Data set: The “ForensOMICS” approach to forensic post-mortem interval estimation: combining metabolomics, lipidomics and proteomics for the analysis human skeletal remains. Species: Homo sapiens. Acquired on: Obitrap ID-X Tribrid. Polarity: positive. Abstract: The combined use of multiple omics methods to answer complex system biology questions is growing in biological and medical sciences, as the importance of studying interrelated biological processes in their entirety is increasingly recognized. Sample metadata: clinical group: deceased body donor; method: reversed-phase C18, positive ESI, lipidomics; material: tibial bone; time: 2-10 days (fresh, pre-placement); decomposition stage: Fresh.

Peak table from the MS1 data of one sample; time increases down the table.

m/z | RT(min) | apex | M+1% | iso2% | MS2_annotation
808.7019 | 9.50 | 4.7e6 | 50 | - |
846.7181 | 9.50 | 4.3e6 | 50 | - |
772.6145 | 9.50 | 3.5e6 | 38 | - |
855.6679 | 9.50 | 2.8e6 | 39 | - |
810.6808 | 9.50 | 2.8e6 | - | - |
771.6109 | 9.50 | 2.7e6 | - | - |
881.6834 | 9.54 | 3.3e6 | 49 | - |
877.7317 | 9.55 | 2.1e7 | - | - |
970.7709 | 9.55 | 3.8e6 | 62 | - |
834.7175 | 9.58 | 6.5e6 | 53 | - |
907.6989 | 9.58 | 3.7e6 | 50 | - |
938.8021 | 9.58 | 3.7e6 | 65 | - |
931.7780 | 9.59 | 1.4e7 | - | - |
964.8183 | 9.59 | 5.8e6 | - | - |
902.7443 | 9.60 | 3.3e7 | 58 | - | C55H96O8 [M+NH4]+
815.7002 | 9.64 | 7.2e7 | 53 | 16 | SM 42:1;O2, C47H95N2O6P [M+H]+
930.7743 | 9.64 | 2.2e7 | - | - |
958.8052 | 9.64 | 5.5e6 | 62 | - |
784.6662 | 9.64 | 4.7e6 | 57 | 23 |
965.8216 | 9.64 | 4.0e6 | 52 | - |
837.6837 | 9.64 | 3.3e6 | 39 | - |
968.8105 | 9.64 | 2.9e6 | 48 | 19 |
990.8336 | 9.65 | 3.1e6 | 77 | - |
928.7599 | 9.68 | 2.0e7 | 63 | - |
810.6820 | 9.68 | 1.4e7 | 59 | 17 |
956.7910 | 9.68 | 6.7e6 | 61 | - |
926.7985 | 9.69 | 3.1e6 | 48 | - |
952.8159 | 9.71 | 9.6e6 | 58 | - |
860.7331 | 9.73 | 7.7e6 | 56 | - |
826.7118 | 9.73 | 3.3e6 | - | - |
886.7486 | 9.77 | 7.8e6 | - | - | C55H96O7 [M+NH4]+
832.7027 | 9.77 | 5.3e6 | - | - |
912.7656 | 9.77 | 3.6e6 | - | - |
890.7445 | 9.79 | 3.5e6 | - | - |
640.5879 | 9.80 | 3.4e6 | 43 | - | DG 36:1, C39H74O5 [M+NH4]+
887.7516 | 9.84 | 4.3e6 | - | - |
833.7059 | 9.84 | 3.4e6 | - | - |
858.7179 | 9.85 | 5.6e6 | 60 | - |
938.7598 | 9.85 | 5.3e6 | - | - |
648.6293 | 9.88 | 2.1e7 | 49 | 11 | Cer 42:2;O2, C42H81NO3 [M+H]+
630.6187 | 9.89 | 6.1e6 | 43 | - | C42H80NO2+
852.7281 | 9.93 | 2.0e7 | 62 | - |
622.6137 | 9.93 | 1.5e7 | 45 | 9 | Cer 40:1;O2, C40H79NO3 [M+H]+
604.6031 | 9.93 | 6.1e6 | 45 | - | C40H78NO2+
606.6178 | 9.93 | 3.0e6 | 42 | - | C40H80NO2+
982.8273 | 9.94 | 1.0e7 | 60 | 25 |
1009.8466 | 9.94 | 4.9e6 | 86 | - |
878.7440 | 9.97 | 7.8e7 | 59 | - |
906.7721 | 9.98 | 6.9e7 | 47 | - |
909.7149 | 9.98 | 1.0e7 | - | - |
1008.8433 | 9.98 | 7.9e6 | - | - |
836.7328 | 9.98 | 7.0e6 | 52 | - |
883.6994 | 9.98 | 6.6e6 | 52 | - |
912.7319 | 9.98 | 3.2e6 | - | - |
910.7183 | 10.03 | 5.8e6 | - | - |
904.7598 | 10.05 | 1.5e8 | 63 | - |
966.8329 | 10.05 | 1.4e7 | 64 | 21 |
901.6254 | 10.05 | 2.8e6 | - | - |
971.7881 | 10.08 | 2.8e6 | - | - |
930.7754 | 10.09 | 1.0e8 | 66 | - |
932.7886 | 10.09 | 6.7e7 | 53 | - | C57H106NO8+
862.7488 | 10.09 | 2.0e7 | 55 | - |
992.8485 | 10.09 | 1.2e7 | 70 | - |
794.6867 | 10.09 | 3.5e6 | 56 | - |
1020.8798 | 10.09 | 2.7e6 | 67 | 20 |
958.8064 | 10.10 | 2.0e7 | 67 | - |
935.7304 | 10.10 | 7.0e6 | 75 | - |
937.7452 | 10.10 | 5.6e6 | - | - |
834.7181 | 10.10 | 4.8e6 | 70 | - |
827.7128 | 10.10 | 4.0e6 | 61 | - |
843.7070 | 10.17 | 4.3e6 | 55 | - |
888.7646 | 10.18 | 3.1e7 | 63 | - | C55H98O7 [M+NH4]+
892.7604 | 10.18 | 7.0e6 | 64 | - |
893.7193 | 10.18 | 2.9e6 | 61 | - |
914.7803 | 10.19 | 2.2e7 | - | - | C57H100O7 [M+NH4]+
942.8113 | 10.19 | 7.6e6 | 54 | - |
956.7903 | 10.19 | 3.4e6 | 69 | - |
918.7764 | 10.22 | 5.8e6 | - | - |
636.6297 | 10.22 | 5.5e6 | 44 | 12 | Cer 41:1;O2, C41H81NO3 [M+H]+
920.7892 | 10.22 | 3.9e6 | 54 | - |
869.7223 | 10.25 | 5.5e6 | - | - |
919.7798 | 10.25 | 3.8e6 | - | - |
915.7837 | 10.27 | 1.5e7 | - | - |
854.7431 | 10.28 | 1.0e7 | - | - |
882.7680 | 10.31 | 1.3e7 | - | - |
885.7154 | 10.31 | 7.1e6 | - | - |
1124.8243 | 10.31 | 4.0e6 | - | - |
870.7258 | 10.31 | 3.6e6 | - | - |
940.7947 | 10.31 | 3.2e6 | 76 | - |
860.7339 | 10.31 | 1.1e7 | 65 | - |
880.7599 | 10.34 | 6.4e7 | 58 | - |
886.7494 | 10.35 | 1.7e7 | 62 | - | C55H100NO7+
912.7665 | 10.40 | 7.7e6 | 64 | - |
906.7757 | 10.41 | 2.1e8 | 63 | - | C55H104NO8+
934.8021 | 10.41 | 7.5e7 | - | - |
911.7307 | 10.41 | 1.6e7 | - | - |
937.7462 | 10.41 | 1.2e7 | - | - |
932.7911 | 10.44 | 2.0e8 | 64 | - |
960.8221 | 10.44 | 3.1e7 | 66 | - |
865.7679 | 10.44 | 1.4e7 | 31 | - |
